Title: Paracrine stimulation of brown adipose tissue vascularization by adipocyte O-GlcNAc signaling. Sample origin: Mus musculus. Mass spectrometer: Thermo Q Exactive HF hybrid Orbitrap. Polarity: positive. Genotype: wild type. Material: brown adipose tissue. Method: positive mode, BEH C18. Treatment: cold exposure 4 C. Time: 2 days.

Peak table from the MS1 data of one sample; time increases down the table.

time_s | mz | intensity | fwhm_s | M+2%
562 | 266.1113 | 3.3e6 | 2 | -
562 | 250.6349 | 2.6e6 | 3 | -
562 | 497.2669 | 2.5e6 | 2 | -
562 | 267.6099 | 1.8e6 | 3 | -
562 | 505.2533 | 1.2e6 | 3 | -
562 | 227.2008 | 8.4e5 | 3 | -
562 | 259.6399 | 5.6e5 | 2 | -
562 | 504.7550 | 5.6e5 | 2 | -
562 | 788.6165 | 5.1e5 | 6 | -
562 | 322.1464 | 5.0e5 | 2 | -
562 | 266.2479 | 4.9e5 | 7 | -
562 | 283.1580 | 4.6e5 | 2 | -
562 | 260.6201 | 4.0e5 | 2 | -
562 | 516.3094 | 4.0e5 | 2 | -
562 | 265.6122 | 3.9e5 | 3 | -
562 | 385.2438 | 3.9e5 | 3 | -
562 | 313.1460 | 3.6e5 | 2 | -
563 | 303.2529 | 4.2e6 | 3 | -
563 | 353.2686 | 1.7e6 | 3 | -
563 | 285.2424 | 1.7e6 | 3 | -
563 | 321.2425 | 1.4e6 | 4 | -
563 | 320.2795 | 1.2e6 | 2 | -
563 | 336.3261 | 9.8e5 | 3 | -
563 | 265.1476 | 8.6e5 | 2 | -
563 | 492.3093 | 5.1e5 | 3 | -
563 | 300.2298 | 4.1e6 | 4 | -
563 | 546.3565 | 2.6e6 | 2 | -
563 | 352.2458 | 2.3e6 | 8 | -
563 | 375.2506 | 2.2e6 | 2 | -
563 | 242.2480 | 1.4e6 | 2 | -
563 | 370.2951 | 1.0e6 | 3 | -
563 | 507.4893 | 6.6e5 | 4 | -
563 | 255.2320 | 5.8e5 | 3 | -
563 | 352.3209 | 5.0e5 | 3 | -
563 | 376.3187 | 4.9e5 | 2 | -
563 | 299.3057 | 4.5e5 | 4 | -
563 | 211.2059 | 3.2e5 | 3 | -
564 | 508.3406 | 1.0e6 | 3 | -
564 | 134.9966 | 7.0e5 | 7 | -
564 | 338.2002 | 4.5e5 | 5 | -
564 | 271.2269 | 3.5e5 | 3 | -
564 | 293.2084 | 3.3e5 | 3 | -
564 | 267.6471 | 4.7e6 | 3 | -
564 | 296.1464 | 9.8e5 | 3 | -
564 | 177.9809 | 5.4e5 | 8 | -
564 | 275.6713 | 4.2e5 | 2 | -
564 | 268.6635 | 3.4e5 | 2 | -
565 | 570.3559 | 3.2e6 | 2 | -
565 | 277.2163 | 1.9e6 | 2 | -
565 | 299.1981 | 1.4e6 | 2 | -
565 | 275.6332 | 1.3e6 | 3 | -
565 | 315.1632 | 9.5e5 | 2 | -
565 | 504.3094 | 9.4e5 | 3 | -
565 | 275.1347 | 7.8e5 | 3 | -
565 | 294.2428 | 6.9e5 | 3 | -
565 | 304.6548 | 6.8e5 | 2 | -
565 | 331.1355 | 6.7e5 | 2 | -
565 | 592.3382 | 5.9e5 | 2 | -
565 | 466.2933 | 5.7e5 | 3 | -
565 | 178.9851 | 4.6e5 | 7 | -
565 | 99.9353 | 3.9e5 | 8 | -
565 | 276.6332 | 3.5e5 | 2 | -
565 | 295.6479 | 3.3e5 | 2 | -
565 | 141.9588 | 5.1e6 | 4 | -
565 | 221.1902 | 1.2e6 | 3 | -
565 | 239.2007 | 1.1e6 | 3 | -
565 | 159.9694 | 9.0e5 | 8 | -
566 | 454.2931 | 4.3e6 | 2 | -
566 | 140.9619 | 2.1e6 | 14 | -
566 | 275.2581 | 2.0e6 | 3 | -
566 | 161.0123 | 1.9e6 | 6 | -
566 | 297.2398 | 1.8e6 | 3 | -
566 | 283.6313 | 1.6e6 | 2 | -
566 | 97.9689 | 9.6e5 | 14 | -
566 | 292.2846 | 8.6e5 | 3 | -
566 | 246.6236 | 8.3e5 | 2 | -
566 | 372.2897 | 7.8e5 | 2 | -
566 | 550.2917 | 7.2e5 | 2 | -
566 | 291.6174 | 7.1e5 | 2 | -
566 | 176.9847 | 7.1e5 | 6 | -
566 | 395.2765 | 6.3e5 | 2 | -
566 | 394.2712 | 5.9e5 | 3 | -
566 | 476.2753 | 5.1e5 | 2 | -
566 | 177.0073 | 4.9e5 | 7 | -
566 | 291.1190 | 4.1e5 | 2 | -
566 | 275.6425 | 4.1e5 | 2 | -
566 | 115.0367 | 3.6e5 | 6 | -
566 | 175.9878 | 3.3e5 | 6 | -
567 | 150.1127 | 4.3e6 | 8 | -
567 | 131.9615 | 2.1e6 | 15 | -
567 | 101.0085 | 1.8e6 | 12 | -
567 | 173.9850 | 1.2e6 | 15 | -
567 | 125.9864 | 9.5e5 | 14 | -
567 | 150.9690 | 5.3e5 | 9 | -
567 | 411.2530 | 4.2e5 | 5 | -
567 | 336.3108 | 3.7e5 | 3 | -
567 | 134.1177 | 3.3e6 | 7 | -
567 | 133.0347 | 1.8e6 | 15 | -
567 | 164.9847 | 7.7e5 | 7 | -
567 | 348.2895 | 5.8e5 | 2 | -
567 | 163.9877 | 5.1e5 | 15 | -
567 | 341.2660 | 4.7e5 | 3 | -
567 | 88.9685 | 3.6e5 | 15 | -
568 | 346.2714 | 5.2e6 | 2 | -
568 | 351.2503 | 4.2e6 | 3 | -
568 | 329.2683 | 1.9e6 | 3 | -
568 | 301.1410 | 1.4e6 | 7 | -
568 | 172.0946 | 1.3e6 | 7 | -
568 | 297.1799 | 1.1e6 | 2 | -
568 | 264.2297 | 1.0e6 | 2 | -
568 | 346.2948 | 9.5e5 | 2 | -
568 | 269.2475 | 9.3e5 | 3 | -
568 | 275.1856 | 7.2e5 | 2 | -
568 | 311.2574 | 6.2e5 | 3 | -
568 | 309.2398 | 5.2e5 | 3 | -
568 | 293.1959 | 5.1e5 | 2 | -
568 | 194.1155 | 4.9e5 | 7 | -
568 | 553.2571 | 4.8e5 | 2 | -
568 | 141.0313 | 4.7e5 | 10 | -
568 | 531.2736 | 4.7e5 | 2 | -
568 | 433.2350 | 4.3e5 | 3 | -
568 | 337.2348 | 3.2e5 | 4 | -
568 | 70.0646 | 3.1e6 | 2 | -
568 | 568.3375 | 2.5e6 | 2 | -
568 | 253.2162 | 2.1e6 | 3 | -
568 | 292.6545 | 2.1e6 | 3 | -
568 | 306.1383 | 2.0e6 | 3 | -
568 | 309.1734 | 1.6e6 | 3 | -
568 | 307.2115 | 1.4e6 | 2 | -
568 | 300.6408 | 1.3e6 | 2 | -
568 | 275.1981 | 1.3e6 | 2 | -
568 | 311.1312 | 1.2e6 | 2 | -
568 | 323.1891 | 1.2e6 | 2 | -
568 | 543.3728 | 1.0e6 | 2 | -
568 | 337.1682 | 8.0e5 | 2 | -
568 | 512.5043 | 7.2e5 | 3 | -
568 | 432.2824 | 5.9e5 | 2 | -
568 | 350.1621 | 4.6e5 | 2 | -
568 | 305.1400 | 4.4e5 | 2 | -
568 | 338.1535 | 4.3e5 | 3 | -
569 | 581.5019 | 4.1e6 | 3 | -
569 | 318.2191 | 3.6e6 | 7 | -
569 | 544.3383 | 2.8e6 | 3 | -
569 | 302.2350 | 1.6e6 | 2 | -
569 | 235.2057 | 1.2e6 | 3 | -
569 | 280.6544 | 1.1e6 | 3 | -
569 | 270.2427 | 4.3e5 | 2 | -
569 | 406.7593 | 4.0e5 | 2 | -
569 | 179.1432 | 3.2e5 | 7 | -
569 | 295.2239 | 1.0e6 | 2 | -
569 | 255.2320 | 8.9e5 | 3 | -
569 | 288.6408 | 7.2e5 | 3 | -
569 | 271.6312 | 5.9e5 | 2 | -
569 | 570.3555 | 5.4e5 | 2 | -
569 | 282.2632 | 3.3e5 | 5 | -
570 | 515.3138 | 5.1e6 | 3 | -
570 | 280.2723 | 4.5e6 | 7 | -
570 | 415.2611 | 2.9e6 | 3 | -
570 | 296.1462 | 2.9e6 | 3 | -
570 | 523.3003 | 2.7e6 | 3 | -
570 | 280.2514 | 1.6e6 | 7 | -
570 | 284.6763 | 1.1e6 | 3 | -
570 | 399.2862 | 9.1e5 | 3 | -
570 | 184.0735 | 7.0e5 | 2 | -
570 | 280.2879 | 6.5e5 | 5 | -
570 | 554.8898 | 6.4e5 | 3 | -
570 | 991.6725 | 4.6e6 | 2 | -
570 | 276.6523 | 4.5e6 | 3 | -
570 | 407.2749 | 3.8e6 | 3 | -
570 | 275.6331 | 3.5e6 | 3 | -
570 | 528.3093 | 2.8e6 | 3 | -
570 | 462.2980 | 1.6e6 | 3 | -
570 | 124.0833 | 1.5e6 | 3 | -
570 | 275.1345 | 1.3e6 | 3 | -
570 | 507.3251 | 1.2e6 | 2 | -
570 | 124.0847 | 1.1e6 | 3 | -
570 | 546.9039 | 1.1e6 | 4 | -
570 | 414.7630 | 9.4e5 | 3 | -
570 | 284.1398 | 7.8e5 | 2 | -
570 | 277.6691 | 6.6e5 | 2 | -
570 | 259.6312 | 6.0e5 | 2 | -
570 | 284.6379 | 4.5e5 | 3 | -
570 | 538.9154 | 4.1e5 | 3 | -
570 | 124.3341 | 4.1e5 | 2 | -
570 | 306.1519 | 3.5e5 | 2 | -
571 | 280.2559 | 4.2e6 | 7 | -
571 | 198.1855 | 2.1e6 | 7 | -
571 | 283.2738 | 7.0e5 | 6 | -
571 | 279.9437 | 5.6e5 | 4 | -
571 | 280.5815 | 4.0e5 | 5 | -
572 | 141.9587 | 4.5e6 | 3 | -
572 | 337.2736 | 3.4e6 | 2 | -
572 | 476.2749 | 2.9e6 | 3 | -
572 | 90.0915 | 1.5e6 | 18 | -
572 | 95.0856 | 1.3e6 | 10 | -
572 | 255.6288 | 1.2e6 | 3 | -
572 | 270.2789 | 9.0e5 | 3 | -
572 | 410.2650 | 7.0e5 | 3 | -
572 | 275.1228 | 6.2e5 | 3 | -
572 | 76.0758 | 6.2e5 | 4 | -
572 | 182.1541 | 6.1e5 | 7 | -
572 | 377.3261 | 4.2e5 | 5 | -
572 | 281.5659 | 3.7e5 | 5 | -
572 | 147.1170 | 3.6e5 | 8 | -
572 | 181.1589 | 3.6e5 | 7 | -
572 | 207.1745 | 3.6e5 | 6 | -
572 | 614.4834 | 3.4e5 | 5 | -
572 | 189.1640 | 3.4e5 | 8 | -
572 | 421.3523 | 3.2e5 | 4 | -
572 | 70.0652 | 4.0e6 | 6 | -
572 | 425.2661 | 1.5e6 | 2 | -
572 | 156.1385 | 1.3e6 | 7 | -
572 | 224.2010 | 1.2e6 | 7 | -
572 | 403.2840 | 1.2e6 | 3 | -
572 | 196.1698 | 1.1e6 | 7 | -
572 | 386.2514 | 1.0e6 | 3 | -
572 | 420.3106 | 9.8e5 | 3 | -
572 | 246.6234 | 8.8e5 | 2 | -
572 | 91.0543 | 8.4e5 | 9 | -
572 | 319.2223 | 7.6e5 | 7 | -
572 | 482.4056 | 7.5e5 | 5 | -
572 | 526.4322 | 6.7e5 | 5 | -
572 | 297.2788 | 6.5e5 | 3 | -
572 | 165.1639 | 5.9e5 | 6 | -
572 | 149.1326 | 4.4e5 | 9 | -
572 | 254.6097 | 4.4e5 | 2 | -
572 | 135.1169 | 4.4e5 | 10 | -
572 | 302.9434 | 4.0e5 | 4 | -
572 | 394.2373 | 3.9e5 | 3 | -
572 | 158.1541 | 3.5e5 | 21 | -
572 | 336.7470 | 3.4e5 | 3 | -
572 | 393.7392 | 3.2e5 | 2 | -
573 | 325.3210 | 5.3e6 | 4 | -
573 | 364.2157 | 5.1e6 | 5 | -
573 | 299.2367 | 4.4e6 | 3 | -
573 | 380.1881 | 4.1e6 | 4 | 37
573 | 286.2712 | 2.4e6 | 7 | -
573 | 281.2618 | 2.3e6 | 7 | -
573 | 184.1698 | 2.0e6 | 7 | -
573 | 75.5600 | 1.9e6 | 4 | -
573 | 348.2381 | 1.7e6 | 4 | -
573 | 170.1541 | 1.7e6 | 7 | -
573 | 100.1122 | 1.7e6 | 12 | -
573 | 379.1911 | 1.5e6 | 4 | -
573 | 210.1854 | 1.4e6 | 6 | -
573 | 142.1228 | 1.3e6 | 7 | -
573 | 75.5607 | 1.3e6 | 7 | -
573 | 70.3154 | 1.1e6 | 7 | -
573 | 197.6352 | 1.0e6 | 3 | -
573 | 394.3525 | 8.8e5 | 5 | -
573 | 159.6090 | 8.1e5 | 3 | -
573 | 212.2010 | 8.0e5 | 7 | -
573 | 438.8651 | 7.9e5 | 3 | -
573 | 238.2166 | 7.7e5 | 7 | -
573 | 70.3161 | 7.6e5 | 7 | -
573 | 118.9791 | 7.2e5 | 19 | -
573 | 134.9966 | 6.6e5 | 12 | -
573 | 128.1071 | 6.6e5 | 7 | -
573 | 384.1839 | 6.3e5 | 4 | -
573 | 570.4577 | 6.1e5 | 4 | -
573 | 113.9638 | 5.6e5 | 5 | -
573 | 336.1828 | 5.1e5 | 5 | -
573 | 161.1326 | 4.9e5 | 9 | -
573 | 179.1796 | 4.8e5 | 9 | -
573 | 281.5616 | 4.6e5 | 5 | -
573 | 278.9734 | 4.4e5 | 6 | -
573 | 132.9831 | 4.2e5 | 16 | -
573 | 163.1482 | 4.2e5 | 9 | -
573 | 168.1385 | 4.1e5 | 5 | -
573 | 144.9810 | 4.1e5 | 15 | -
573 | 105.0700 | 4.0e5 | 7 | -
573 | 487.3609 | 3.8e5 | 5 | -
573 | 370.2328 | 3.6e5 | 6 | -
573 | 154.1228 | 3.5e5 | 6 | -
573 | 75.8109 | 3.5e5 | 6 | -
573 | 93.0700 | 3.4e5 | 10 | -
573 | 320.2173 | 3.4e5 | 6 | -
573 | 509.2879 | 3.4e5 | 4 | -
573 | 186.9812 | 3.4e5 | 19 | -
573 | 151.1483 | 3.3e5 | 7 | -
573 | 87.0789 | 3.2e5 | 16 | -
573 | 168.6143 | 2.3e6 | 5 | -
573 | 401.2661 | 2.0e6 | 2 | -
573 | 290.2452 | 1.7e6 | 3 | -
573 | 547.5204 | 9.8e5 | 3 | -
573 | 134.9588 | 9.5e5 | 16 | -
573 | 396.3108 | 8.7e5 | 2 | -
573 | 399.3080 | 8.5e5 | 5 | -
573 | 323.3052 | 8.4e5 | 2 | -
573 | 438.3788 | 8.3e5 | 5 | -
573 | 149.0123 | 8.0e5 | 6 | -
573 | 443.3344 | 7.3e5 | 5 | -
573 | 311.3056 | 7.2e5 | 3 | -
573 | 88.0758 | 6.3e5 | 5 | -
573 | 350.3264 | 6.2e5 | 5 | -
573 | 114.0915 | 3.9e5 | 8 | -
573 | 81.0699 | 3.7e5 | 10 | -
573 | 531.3877 | 3.7e5 | 5 | -
574 | 104.1071 | 1.8e6 | 3 | -
574 | 379.2841 | 1.5e6 | 2 | -
574 | 206.1389 | 1.1e6 | 22 | -
574 | 541.3299 | 2.4e6 | 2 | -
574 | 289.6599 | 1.8e6 | 2 | -
574 | 341.1786 | 1.7e6 | 2 | -
574 | 288.1422 | 1.7e6 | 3 | -
574 | 289.6409 | 1.5e6 | 2 | -
574 | 549.3161 | 1.4e6 | 2 | -
574 | 272.6659 | 1.2e6 | 2 | -
574 | 281.6711 | 8.0e5 | 2 | -
574 | 287.6433 | 4.8e5 | 2 | -
575 | 299.2580 | 4.8e6 | 3 | -
575 | 357.1510 | 1.7e6 | 2 | -
575 | 457.7936 | 1.6e6 | 2 | -
575 | 528.2927 | 1.2e6 | 2 | -
575 | 285.2211 | 9.1e5 | 2 | -
575 | 1001.6576 | 8.8e5 | 2 | -
575 | 130.5871 | 7.9e5 | 3 | -
575 | 359.1514 | 7.3e5 | 3 | -
575 | 130.5887 | 5.6e5 | 2 | -
575 | 356.1541 | 5.4e5 | 3 | -
575 | 560.3116 | 4.9e5 | 3 | -
575 | 175.1483 | 4.4e5 | 9 | -
575 | 439.2551 | 3.9e5 | 3 | -
575 | 259.6313 | 2.3e6 | 3 | -
575 | 267.6174 | 1.6e6 | 3 | -
575 | 197.1195 | 1.6e6 | 2 | -
575 | 316.2845 | 1.6e6 | 3 | -
575 | 281.2475 | 1.2e6 | 3 | -
575 | 520.3063 | 1.1e6 | 2 | -
575 | 409.2036 | 1.0e6 | 2 | -
575 | 439.2368 | 9.8e5 | 2 | -
575 | 239.2370 | 8.6e5 | 3 | -
575 | 267.1190 | 7.9e5 | 3 | -
575 | 466.5348 | 3.7e5 | 2 | -
575 | 410.7436 | 3.5e5 | 2 | -
576 | 436.7699 | 1.5e6 | 2 | -
576 | 444.7561 | 8.4e5 | 2 | -
576 | 361.2922 | 7.5e5 | 3 | -
576 | 959.6099 | 7.5e5 | 2 | -
576 | 499.2825 | 7.5e5 | 2 | -
576 | 400.3421 | 6.7e5 | 2 | -
576 | 419.7672 | 6.1e5 | 3 | -
576 | 120.0755 | 5.8e5 | 3 | -
576 | 265.2526 | 5.0e5 | 3 | -
576 | 123.1169 | 4.5e5 | 4 | -
576 | 444.2578 | 4.4e5 | 2 | -
576 | 120.0768 | 4.0e5 | 3 | -
576 | 93.0763 | 3.7e5 | 2 | -
576 | 393.2400 | 3.6e6 | 3 | -
576 | 398.7435 | 2.2e6 | 2 | -
576 | 140.0683 | 1.4e6 | 4 | -
576 | 94.3150 | 1.1e6 | 3 | -
576 | 540.5359 | 1.0e6 | 2 | -
576 | 518.3224 | 1.0e6 | 3 | -
576 | 572.3713 | 9.9e5 | 3 | -
576 | 375.2506 | 9.5e5 | 3 | -
576 | 510.3561 | 8.7e5 | 4 | -
576 | 94.3160 | 7.6e5 | 3 | -
576 | 284.2947 | 3.8e5 | 16 | -
576 | 671.4561 | 3.8e5 | 2 | -
577 | 301.2012 | 3.3e6 | 3 | -
577 | 332.1541 | 3.1e6 | 3 | 67
577 | 352.2457 | 2.7e6 | 4 | -
577 | 300.2896 | 2.0e6 | 3 | -
577 | 337.1469 | 2.0e6 | 3 | 13
577 | 347.1253 | 1.5e6 | 8 | -
577 | 530.3248 | 1.3e6 | 3 | -
577 | 290.2453 | 1.2e6 | 3 | -
577 | 595.4039 | 1.2e6 | 2 | -
577 | 317.1868 | 1.1e6 | 3 | -
577 | 261.2213 | 9.7e5 | 3 | -
577 | 331.1557 | 6.7e5 | 3 | -
577 | 532.3385 | 6.6e5 | 3 | -
577 | 303.1986 | 5.7e5 | 3 | -
577 | 155.1067 | 4.5e5 | 9 | -
577 | 319.2240 | 3.9e5 | 2 | -
577 | 293.2562 | 3.8e5 | 2 | -
577 | 297.2425 | 3.6e5 | 3 | -
577 | 323.1955 | 4.7e6 | 3 | -
577 | 322.2714 | 1.9e6 | 3 | -
577 | 271.2743 | 1.5e6 | 3 | -
577 | 256.0404 | 7.7e5 | 3 | -
577 | 545.3886 | 7.7e5 | 3 | -
577 | 266.1726 | 7.3e5 | 4 | -
577 | 380.2768 | 6.5e5 | 3 | -
577 | 360.3236 | 5.6e5 | 4 | -
578 | 267.1631 | 2.3e6 | 3 | -
578 | 299.1893 | 2.1e6 | 3 | -
578 | 315.1615 | 2.0e6 | 3 | -
578 | 502.3273 | 1.9e6 | 2 | -
578 | 324.1619 | 1.4e6 | 3 | -
578 | 285.1735 | 1.1e6 | 3 | -
578 | 283.1353 | 7.9e5 | 3 | -
578 | 315.2379 | 7.9e5 | 3 | -
578 | 200.1648 | 7.1e5 | 3 | -
578 | 313.1686 | 7.0e5 | 3 | -
578 | 314.1646 | 6.1e5 | 3 | -
578 | 326.1625 | 5.5e5 | 4 | -
578 | 347.1878 | 4.7e5 | 3 | -
578 | 285.1357 | 4.6e5 | 2 | -
